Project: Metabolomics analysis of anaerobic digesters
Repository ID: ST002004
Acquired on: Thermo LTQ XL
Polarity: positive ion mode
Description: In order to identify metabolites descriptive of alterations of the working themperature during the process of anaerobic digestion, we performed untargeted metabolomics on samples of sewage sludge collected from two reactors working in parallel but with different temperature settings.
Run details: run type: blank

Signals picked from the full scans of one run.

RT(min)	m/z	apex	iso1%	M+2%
17.50	151.005	1.1e4	-	-
17.52	211.005	1.8e4	-	-
17.55	164.106	1.2e5	-	-
17.55	192.141	1.1e5	-	-
17.55	164.049	2.5e4	-	-
17.55	150.094	2.1e4	-	-
17.55	256.927	1.5e4	-	-
17.55	256.946	1.4e4	-	-
17.55	314.960	9.2e3	-	-
17.56	140.002	3.7e5	-	-
17.56	88.075	2.3e5	-	-
17.56	325.072	2.9e4	-	-
17.58	200.019	1.0e4	-	-
17.59	256.944	3.4e4	-	-
17.59	286.107	2.6e4	-	-
17.59	288.117	2.1e4	-	-
17.59	109.972	1.2e4	-	-
17.59	120.966	1.2e4	-	-
17.59	139.991	9.6e3	-	-
17.61	136.940	3.3e4	-	-
17.61	210.505	1.9e4	-	-
17.61	129.491	1.6e4	-	-
17.61	202.027	1.2e4	-	-
17.61	137.896	8.1e3	-	-
17.62	256.964	3.6e4	-	-
17.62	193.143	1.7e4	-	-
17.63	269.101	1.2e4	-	-
17.63	164.093	1.2e4	-	-
17.65	352.907	2.2e4	-	-
17.65	309.461	9.5e3	-	-
17.66	354.560	1.4e4	-	-
17.66	212.007	1.4e4	-	-
17.66	182.031	1.1e4	-	-
17.66	231.519	8.2e3	-	-
17.68	196.905	2.1e4	-	-
17.68	168.122	1.1e4	-	-
17.69	146.099	2.0e4	-	-
17.69	289.113	1.3e4	-	-
17.69	129.992	1.1e4	-	-
17.69	450.848	1.1e4	-	-
